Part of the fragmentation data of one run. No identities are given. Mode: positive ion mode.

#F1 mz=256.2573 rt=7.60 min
168.999,1000; 224.202,918; 109.102,821; 112.116,794; 252.760,712; 210.159,698; 92.900,685; 88.076,657; 149.137,630; 188.023,617; 191.028,617; 74.914,602; 254.154,602; 103.014,589; 203.139,575; 144.909,561; 158.161,561; 195.176,561

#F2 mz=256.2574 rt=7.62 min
240.267,1000; 232.931,942; 129.069,701; 187.131,552; 144.137,540; 160.986,517; 109.106,506; 173.973,506; 195.092,506; 64.003,483; 201.114,471; 195.181,460; 214.931,460; 143.898,448; 238.190,448; 130.120,437; 254.256,437; 189.170,425

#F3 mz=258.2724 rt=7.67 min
256.264,1000; 230.157,379; 197.026,337; 240.872,337; 107.050,302; 238.242,284; 208.179,272; 189.170,266; 162.132,260; 162.094,254; 242.971,249; 188.990,243; 241.144,243; 149.898,237; 241.196,219; 179.971,213; 240.273,213; 234.065,207

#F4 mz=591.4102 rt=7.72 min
411.363,1000; 412.369,233; 429.370,176; 413.370,129; 220.935,113; 289.076,102; 226.956,100; 171.072,99; 211.152,97; 448.356,93; 270.070,88; 305.171,84; 371.172,84; 386.798,81; 413.225,81; 149.136,79; 252.880,79; 286.901,79

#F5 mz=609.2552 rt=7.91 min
559.235,1000; 515.242,928; 550.257,776; 268.971,696; 607.354,552; 155.070,520; 591.259,496; 215.149,488; 551.248,480; 472.163,464; 226.954,456; 346.145,440; 591.358,432; 413.277,424; 414.281,424; 434.253,376; 562.261,376; 135.062,368

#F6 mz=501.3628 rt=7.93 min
226.949,1000; 313.272,557; 362.919,514; 456.743,514; 472.268,450; 296.105,415; 269.100,400; 257.053,386; 495.252,386; 169.017,364; 435.200,364; 197.132,350; 492.259,350; 361.181,343; 374.169,343; 248.028,336; 437.731,336; 343.261,314

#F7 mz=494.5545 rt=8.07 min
492.587,1000; 288.921,815; 488.761,587; 377.681,565; 357.704,543; 357.166,532; 367.899,522; 220.023,511; 226.954,511; 457.352,511; 230.128,500; 287.101,489; 398.268,489; 424.884,489; 242.283,478; 289.070,478; 132.994,467; 407.193,467

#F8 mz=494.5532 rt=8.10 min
460.280,1000; 410.033,984; 435.209,984; 232.015,934; 349.156,853; 220.939,836; 291.015,771; 424.720,721; 294.942,705; 296.287,705; 446.208,705; 201.072,689; 357.918,656; 367.212,656; 329.203,639; 423.319,639; 143.069,623; 218.085,623

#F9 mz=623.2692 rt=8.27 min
531.233,1000; 550.261,916; 559.236,734; 605.277,702; 551.267,574; 552.276,534; 606.263,458; 478.224,436; 532.235,436; 503.239,431; 521.246,431; 477.225,427; 487.206,418; 515.245,404; 489.235,342; 531.271,329; 459.211,302; 549.248,293

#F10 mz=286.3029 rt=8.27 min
284.298,1000; 218.153,570; 261.259,506; 239.122,468; 252.097,456; 143.081,443; 144.101,443

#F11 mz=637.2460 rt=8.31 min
491.210,1000; 536.238,613; 537.242,474; 492.211,329; 477.228,302; 362.927,284; 563.224,196; 226.953,195; 430.910,171; 593.261,165; 501.222,159; 487.213,153; 564.232,149; 493.211,145; 521.280,133; 634.420,129; 493.247,127; 503.226,127

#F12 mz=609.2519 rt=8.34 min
606.394,1000; 607.253,647; 476.220,629; 606.898,575; 531.231,491; 503.238,425; 435.733,377; 551.261,371; 416.364,347; 550.170,347; 200.954,341; 506.817,329; 336.934,323; 607.350,323; 249.102,311; 294.939,293; 558.293,293; 226.953,287

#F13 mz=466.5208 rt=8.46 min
333.162,1000; 177.019,966; 430.779,898; 365.260,881; 262.911,813; 442.181,780; 455.742,763; 289.866,746; 385.166,746; 211.142,729; 257.893,729; 265.043,729; 347.174,695; 420.291,661; 206.038,610; 391.184,610; 464.450,576

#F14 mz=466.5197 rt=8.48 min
380.199,1000; 135.052,967; 235.142,934; 336.176,902; 383.169,885; 323.184,852; 226.948,836; 385.084,836; 330.924,820; 227.957,771; 450.207,754; 149.062,738; 306.220,738; 314.345,738; 97.098,722; 369.440,722; 270.310,705; 391.208,689

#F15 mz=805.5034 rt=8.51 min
226.950,1000; 229.148,533; 239.929,442; 803.770,442; 803.947,425; 380.902,417; 257.296,408; 258.904,408; 362.928,408; 365.188,400; 61.028,392; 166.051,392; 188.073,392; 272.317,392; 708.193,392; 519.180,383; 748.379,383; 215.148,375

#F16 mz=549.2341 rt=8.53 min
476.221,1000; 520.213,906; 518.343,800; 526.833,706; 438.249,659; 301.223,624; 342.731,612; 379.803,612; 401.276,612; 490.901,576; 519.348,576; 523.559,576; 485.279,565; 529.871,553; 547.402,553; 547.177,541; 388.081,530; 396.226,530

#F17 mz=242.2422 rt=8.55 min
240.160,1000; 237.114,821; 205.130,791; 224.239,791; 138.175,761; 153.938,731; 217.040,702; 150.135,686; 170.158,672; 223.136,657; 231.089,627; 144.994,597; 173.879,597; 216.024,567; 215.025,552; 157.015,537; 163.112,537; 200.043,537

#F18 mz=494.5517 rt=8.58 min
226.953,1000; 288.921,523; 315.030,412; 492.540,412; 453.993,386; 366.161,366; 321.170,340; 452.286,340; 210.111,333; 283.174,307; 362.938,301; 425.246,301; 382.297,294; 443.233,294; 489.796,294; 270.324,288; 294.936,288; 415.743,281

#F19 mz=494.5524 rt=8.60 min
226.953,1000; 270.310,545; 243.028,427; 445.221,427; 344.158,419; 240.120,398; 366.154,392; 361.894,385; 324.151,371; 177.005,364; 457.322,364; 475.249,356; 220.939,350; 338.691,350; 337.151,343; 243.090,336; 329.146,336; 330.143,336

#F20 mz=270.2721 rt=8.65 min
268.165,1000; 122.058,944; 251.195,944; 222.168,925; 253.227,887; 147.081,869; 218.120,811; 135.056,774; 186.885,698; 221.857,698

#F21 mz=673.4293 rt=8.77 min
399.684,1000; 566.911,1000; 264.969,968; 669.250,905; 266.734,810; 671.416,794; 469.399,762; 495.290,730; 589.404,698; 593.886,698; 284.978,682; 516.472,682; 590.497,682; 216.145,666; 315.161,666; 564.088,666; 394.312,651; 330.820,619

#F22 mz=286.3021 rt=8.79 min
284.296,1000; 284.332,493; 216.917,459; 220.934,370; 193.199,335; 58.891,322; 233.221,301; 207.136,288; 169.088,274; 125.090,267; 184.002,247; 187.086,247; 236.138,240

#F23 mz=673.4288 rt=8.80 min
514.890,1000; 403.125,959; 566.116,917; 301.206,896; 575.134,896; 213.011,875; 281.095,875; 302.215,875; 357.212,875; 362.921,875; 339.292,834; 174.949,812; 537.281,812; 636.413,812; 669.471,812; 517.150,792; 670.274,771; 671.431,750

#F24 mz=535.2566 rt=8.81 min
507.274,1000; 533.253,971; 435.256,779; 447.218,469; 508.284,352; 533.338,331; 506.225,328; 461.240,246; 436.262,221; 434.247,216; 433.199,208; 494.325,181; 127.012,168; 462.243,165; 508.552,160; 132.937,149; 182.843,144; 381.139,144

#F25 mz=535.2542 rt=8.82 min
533.256,1000; 435.253,830; 507.273,611; 447.216,556; 434.243,315; 433.201,301; 508.283,282; 506.233,241; 436.251,201; 461.230,197; 448.223,163; 474.234,151; 419.182,144; 505.217,133; 518.234,128; 463.287,119; 434.205,117; 419.229,114

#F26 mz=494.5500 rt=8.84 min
288.921,1000; 226.951,657; 242.286,620; 329.164,565; 332.211,500; 314.275,481; 381.291,472; 384.362,472; 474.309,463; 90.976,454; 391.279,454; 219.015,444; 407.303,444; 211.064,435; 365.671,435; 363.206,426; 467.960,426; 253.110,417

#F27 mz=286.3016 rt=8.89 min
284.292,1000; 268.295,140; 143.112,113; 224.092,103; 119.082,96; 158.961,96; 220.931,88; 265.808,88; 88.860,86; 133.001,82; 143.086,82; 217.035,80; 265.905,79; 109.086,77; 126.971,77; 127.036,77; 238.879,77; 282.956,77

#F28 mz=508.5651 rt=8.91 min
301.206,1000; 449.397,718; 285.277,624; 146.014,600; 350.161,576; 321.149,553; 369.654,553; 371.174,553; 375.762,553; 222.985,541; 99.116,529; 501.287,518; 199.074,506; 270.317,506; 375.192,506; 379.257,506; 409.353,506; 284.921,494

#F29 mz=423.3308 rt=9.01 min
288.923,1000; 295.199,745; 406.339,491; 384.198,473; 217.190,445; 336.132,445; 404.251,436; 220.939,418; 368.728,418; 372.659,418; 143.975,409; 346.732,409; 272.014,400; 344.871,400; 158.963,391; 357.143,382; 410.896,373; 409.071,363

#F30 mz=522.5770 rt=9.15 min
519.346,1000; 520.593,469; 320.866,453; 142.939,445; 323.011,438; 359.270,430; 148.122,406; 505.777,406; 288.920,375; 519.383,375; 240.903,359; 291.194,352; 492.277,352; 496.241,352; 451.295,344; 223.102,336; 347.881,328; 472.255,320

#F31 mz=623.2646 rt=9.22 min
550.251,1000; 263.125,368; 158.961,322; 621.426,236; 339.194,223; 312.898,219; 184.048,215; 351.888,211; 551.251,211; 301.207,207; 463.332,207; 368.925,203; 479.233,203; 519.317,203; 582.436,203; 477.245,198; 383.319,194; 443.830,194

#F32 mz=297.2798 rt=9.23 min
256.263,1000; 257.267,341; 215.891,69; 162.098,68; 219.104,66; 206.110,65; 258.272,62; 253.925,61; 201.776,60; 224.113,50; 112.889,47; 226.953,43; 158.961,41

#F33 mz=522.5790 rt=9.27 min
520.580,1000; 479.266,655; 520.346,633; 480.273,496; 453.262,475; 358.154,439; 362.919,410; 484.773,403; 382.116,360; 158.962,338; 311.130,338; 423.101,338; 520.244,338; 182.900,324; 413.266,324; 367.298,316; 252.873,309; 369.151,309

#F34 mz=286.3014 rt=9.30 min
188.811,1000; 58.080,707; 209.155,692; 220.935,692; 268.301,661; 284.287,661; 284.328,646; 245.885,569; 284.056,569; 284.717,538

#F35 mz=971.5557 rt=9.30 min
883.505,1000; 226.948,669; 884.503,663; 362.927,537; 288.928,480; 885.524,388; 967.683,377; 477.154,366; 954.592,331; 968.670,320; 842.511,314; 869.506,314; 284.200,308; 258.083,303; 466.538,297; 658.807,297; 659.409,286; 871.511,286

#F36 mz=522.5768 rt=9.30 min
520.586,1000; 514.265,849; 153.165,767; 477.275,685; 451.307,602; 331.216,561; 270.317,548; 405.920,548; 323.297,520; 480.402,520; 440.847,507; 478.232,493; 519.587,425; 520.144,342

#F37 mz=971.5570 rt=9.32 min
884.501,1000; 953.562,866; 347.095,804; 883.511,804; 954.576,678; 967.579,678; 424.896,670; 660.367,651; 659.354,616; 885.510,607; 841.493,580; 953.610,562; 363.093,553; 119.143,545; 535.163,545; 801.470,500; 731.376,491; 158.959,482

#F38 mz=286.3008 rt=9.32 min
284.293,1000; 207.145,726; 223.173,474; 241.220,463; 220.930,453; 238.874,421; 268.225,411; 252.089,400; 284.327,379

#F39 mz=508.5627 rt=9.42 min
361.162,1000; 486.260,982; 504.309,982; 271.327,946; 459.208,928; 505.812,928; 506.556,928; 142.938,911; 304.896,893; 372.028,893; 436.217,893; 475.299,875; 498.308,875; 456.245,857; 301.174,839; 479.404,839; 457.751,804; 308.884,768

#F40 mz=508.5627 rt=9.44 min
226.948,1000; 175.960,798; 264.096,783; 477.306,681; 433.305,623; 242.927,609; 256.299,609; 277.176,609; 505.324,609; 217.925,594; 282.285,594; 285.339,594; 308.329,594; 395.132,594; 471.053,594; 233.003,551; 258.275,551; 381.359,551

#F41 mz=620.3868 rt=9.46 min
618.434,1000; 226.953,763; 610.403,655; 618.535,627; 112.961,509; 617.458,509; 328.224,500; 583.744,464; 578.118,454; 617.418,454; 499.842,436; 586.608,436; 345.128,427; 155.186,418; 362.934,418; 327.101,409; 358.279,409; 475.096,409

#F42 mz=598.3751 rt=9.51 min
595.380,1000; 166.090,593; 193.079,527; 486.264,527; 158.962,506; 254.144,506; 363.264,494; 336.915,484; 341.353,484; 200.958,472; 507.142,462; 595.918,462; 596.431,462; 226.949,450; 302.085,450; 555.929,450; 580.733,450; 177.107,440

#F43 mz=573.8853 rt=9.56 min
551.947,1000; 442.887,938; 515.407,917; 520.397,917; 439.260,896; 504.841,896; 547.278,896; 561.351,896; 401.741,875; 571.490,875; 380.286,854; 494.782,854; 533.125,854; 360.878,834; 260.171,771; 540.493,771; 566.919,771; 158.984,750

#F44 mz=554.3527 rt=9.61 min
543.883,1000; 552.398,909; 551.902,833; 551.336,492; 234.171,475; 254.148,458; 552.444,433; 177.107,425; 263.124,425; 550.702,425; 358.268,408; 442.847,408; 518.330,400; 298.166,392; 552.135,392; 282.837,383; 292.231,383; 197.106,375

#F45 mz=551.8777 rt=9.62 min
374.158,1000; 228.241,947; 226.951,894; 536.611,894; 147.996,842; 548.824,842; 405.400,824; 550.310,789; 177.110,772; 543.383,772; 453.480,754; 543.875,702; 178.110,684; 509.023,684; 416.489,667; 508.354,667; 346.802,649; 522.449,632

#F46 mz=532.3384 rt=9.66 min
530.385,1000; 529.384,907; 521.360,776; 226.953,682; 267.138,495; 529.876,477; 303.047,458; 530.327,439; 262.921,430; 98.986,420; 364.942,420; 430.922,420; 529.539,411; 210.117,402; 521.865,402; 522.870,393; 529.435,393; 158.962,383

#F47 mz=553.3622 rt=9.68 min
550.625,1000; 551.345,921; 551.024,531; 227.016,504; 158.968,496; 226.952,496; 388.790,487; 417.235,487; 551.841,487; 254.141,451; 451.291,442; 453.276,442; 487.134,425; 155.013,407; 382.312,407; 371.737,398; 543.871,389; 90.060,381

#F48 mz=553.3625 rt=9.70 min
550.631,1000; 551.311,719; 551.636,708; 551.347,677; 363.155,635; 214.164,573; 402.796,573; 542.885,562; 484.363,458; 230.039,427; 330.244,416; 532.168,416; 424.343,406; 496.756,406; 518.980,406; 340.344,396; 508.242,396; 329.246,385

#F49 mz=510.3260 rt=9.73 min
508.580,1000; 306.891,56; 232.135,38; 499.353,37; 373.706,31; 185.138,30; 210.112,30; 437.237,30; 329.195,29; 508.382,28; 399.862,28; 507.317,27; 384.228,27; 133.087,26; 333.193,24; 218.893,24; 393.212,24; 467.188,24

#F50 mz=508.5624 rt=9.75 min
166.087,1000; 373.734,1000; 506.463,982; 506.824,982; 270.315,964; 489.442,964; 441.888,945; 240.263,891; 256.301,873; 312.810,873; 371.166,873; 440.187,873; 442.884,873; 505.306,873; 348.277,855; 504.238,836; 487.801,800; 188.098,782

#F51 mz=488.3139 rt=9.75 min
336.265,1000; 407.240,1000; 200.955,927; 461.279,909; 205.887,800; 352.811,800; 485.194,800; 189.997,781; 375.420,763; 415.701,763; 351.199,745; 467.798,745; 477.314,745; 477.832,745; 401.235,727; 265.122,673; 205.131,636; 486.390,618

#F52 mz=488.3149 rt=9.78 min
449.402,1000; 351.196,952; 455.825,889; 232.126,825; 419.184,825; 424.006,825; 477.339,778; 135.112,715; 375.262,715; 485.366,699; 223.102,683; 454.381,667; 486.348,667; 443.793,651; 376.246,619; 437.207,603; 272.104,587; 295.207,571

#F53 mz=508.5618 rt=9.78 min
184.891,1000; 270.142,978; 376.207,935; 370.750,892; 226.953,848; 243.280,848; 339.286,848; 343.134,848; 347.164,848; 492.550,848; 341.268,826; 373.976,826; 467.164,826; 216.921,805; 215.023,783; 339.008,783; 506.457,783; 271.320,761

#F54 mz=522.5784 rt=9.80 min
520.578,1000; 253.872,421; 250.150,382; 519.387,368; 473.406,355; 270.312,322; 318.876,316; 479.400,309; 501.833,309; 489.302,303; 184.886,296; 271.310,276; 261.809,270; 504.516,263; 519.473,257; 252.871,250; 482.380,250; 488.329,250

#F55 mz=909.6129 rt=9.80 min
226.953,1000; 430.917,742; 634.860,586; 158.964,552; 135.085,492; 157.051,465; 770.825,431; 346.216,414; 353.081,414; 384.849,414; 257.087,388; 538.299,379; 302.179,371; 437.158,371; 362.929,362; 444.284,354; 535.980,354; 244.960,345

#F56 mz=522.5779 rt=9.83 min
520.587,1000; 320.864,833; 488.832,732; 270.315,602; 433.198,519; 278.912,463; 503.306,435; 410.795,417; 223.171,408; 509.782,389; 488.328,380; 475.965,370; 519.334,361; 479.057,352; 506.588,352; 446.915,343; 321.911,324; 184.892,306

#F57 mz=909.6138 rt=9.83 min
226.950,1000; 362.928,877; 770.857,580; 566.892,521; 252.979,398; 770.279,377; 855.092,369; 826.571,362; 135.057,340; 498.885,326; 420.895,319; 465.217,319; 587.024,319; 507.162,304; 838.843,304; 227.953,297; 447.344,297; 271.167,283

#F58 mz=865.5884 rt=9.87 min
795.398,1000; 226.949,854; 702.554,488; 794.549,480; 473.790,455; 242.932,415; 845.428,415; 240.902,398; 861.700,398; 566.881,390; 796.867,366; 533.332,358; 592.828,358; 796.423,358; 437.273,350; 446.875,350; 521.301,350; 329.245,341

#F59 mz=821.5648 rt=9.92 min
647.503,1000; 417.955,890; 330.254,859; 367.227,750; 173.099,688; 254.900,672; 570.346,656; 733.752,656; 521.243,641; 479.347,625; 718.827,625; 158.959,610; 392.309,610; 732.405,610; 819.558,610; 226.952,594; 637.722,594; 806.458,578

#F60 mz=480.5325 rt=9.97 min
270.315,1000; 184.062,944; 256.307,861; 477.302,792; 314.658,764; 444.300,764; 448.783,736; 412.296,722; 228.265,681; 444.800,681; 478.285,681; 371.184,653; 384.704,653; 478.511,653; 411.109,625; 443.827,583; 478.368,583; 383.690,569

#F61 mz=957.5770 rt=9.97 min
226.950,1000; 701.357,599; 953.695,454; 660.363,447; 327.007,336; 613.406,336; 638.321,322; 659.354,322; 420.894,309; 609.892,309; 814.787,309; 117.093,296; 495.860,296; 538.502,296; 788.667,296; 434.905,290; 910.633,290; 361.109,283

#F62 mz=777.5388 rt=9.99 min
226.948,1000; 774.609,886; 305.186,800; 731.206,800; 326.364,729; 151.025,714; 264.139,700; 203.173,657; 404.908,657; 220.938,628; 430.923,628; 500.502,614; 638.136,614; 651.861,614; 504.838,586; 571.132,586; 672.775,586; 773.515,586

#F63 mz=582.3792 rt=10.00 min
580.417,1000; 308.885,966; 579.363,948; 510.339,879; 226.952,828; 445.884,828; 310.834,810; 442.857,810; 174.162,793; 242.933,776; 446.880,742; 192.140,724; 444.879,707; 243.942,690; 513.347,690; 312.020,673; 481.337,673; 158.963,655

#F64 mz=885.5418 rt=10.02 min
495.299,1000; 494.566,405; 496.306,389; 413.268,304; 495.567,265; 226.956,116; 414.277,115; 496.575,102; 297.006,60; 243.946,59; 321.857,55; 410.470,55; 494.995,55; 498.912,54; 479.009,52; 490.448,52; 563.336,51; 810.200,49

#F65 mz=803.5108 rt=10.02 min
413.266,1000; 414.267,334; 301.142,129; 226.950,91; 362.922,69; 415.268,67; 733.545,64; 329.244,56; 248.216,52; 513.309,52; 325.236,50; 411.138,47; 200.947,44; 411.481,44; 768.486,44; 559.328,42; 753.494,42; 300.891,41

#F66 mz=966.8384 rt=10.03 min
494.566,1000; 495.570,533; 495.304,412; 496.301,266; 497.315,246; 843.473,170; 430.911,166; 413.267,156; 252.890,117; 676.424,115; 492.551,111; 710.769,107; 957.638,105; 608.872,98; 226.881,96; 536.801,96; 547.355,96; 599.169,96

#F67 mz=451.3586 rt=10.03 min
413.267,1000; 416.717,219; 384.276,208; 188.981,178; 363.671,167; 270.306,164; 297.003,141; 260.035,138; 318.933,130; 414.269,119; 449.355,97

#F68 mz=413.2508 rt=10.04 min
109.100,1000; 301.141,921; 371.162,660; 411.476,440; 411.303,351; 410.467,330; 171.011,314; 145.083,298; 275.103,293; 393.374,277; 322.836,267; 230.994,257; 268.265,257; 193.098,251; 110.099,246; 372.164,246; 128.116,241; 243.942,241

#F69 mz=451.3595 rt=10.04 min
413.266,1000; 301.145,204; 414.267,176; 177.940,170; 169.881,142; 302.134,135; 158.969,128; 177.110,128; 341.232,125; 300.124,121; 374.747,121

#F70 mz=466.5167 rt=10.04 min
242.285,1000; 464.259,932; 90.976,658; 243.290,658; 323.097,658; 109.099,644; 354.267,644; 153.126,630; 282.309,575; 327.893,562; 321.257,534; 370.207,534; 404.438,534; 214.251,521; 462.875,521; 463.359,507; 151.076,493; 284.046,493

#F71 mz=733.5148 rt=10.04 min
226.949,1000; 158.967,978; 430.909,670; 494.562,660; 495.293,532; 562.725,489; 221.077,479; 294.936,479; 305.196,457; 478.289,436; 344.013,426; 731.570,426; 117.956,415; 231.293,415; 322.879,415; 481.231,415; 692.441,415; 258.915,404

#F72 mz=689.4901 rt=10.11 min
686.437,1000; 687.318,643; 414.752,478; 201.071,417; 378.291,409; 301.222,400; 457.842,400; 148.929,391; 435.362,391; 372.198,383; 437.420,374; 158.962,365; 479.230,365; 163.024,357; 481.550,357; 241.107,348; 277.143,348; 371.855,348

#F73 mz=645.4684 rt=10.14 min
226.955,1000; 450.031,812; 347.194,781; 207.103,719; 356.909,703; 611.937,703; 643.455,703; 378.894,687; 357.100,641; 389.170,641; 642.822,625; 643.554,625; 545.227,609; 574.373,609; 152.043,594; 575.127,594; 643.599,594; 319.220,578

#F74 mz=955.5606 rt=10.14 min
158.964,1000; 953.645,973; 881.221,729; 592.507,662; 481.558,649; 307.149,608; 695.460,608; 480.535,594; 494.420,594; 509.580,594; 951.593,594; 226.956,581; 414.857,581; 898.608,581; 473.163,554; 482.546,554; 634.875,554; 320.850,527

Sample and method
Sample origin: Cyanobacteria
Instrument: maXis
Preparation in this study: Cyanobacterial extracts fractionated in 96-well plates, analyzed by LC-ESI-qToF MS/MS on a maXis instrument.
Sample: method: LC-ESI-qToF MS/MS, maXis
Dataset: Cyanobacteria
Repository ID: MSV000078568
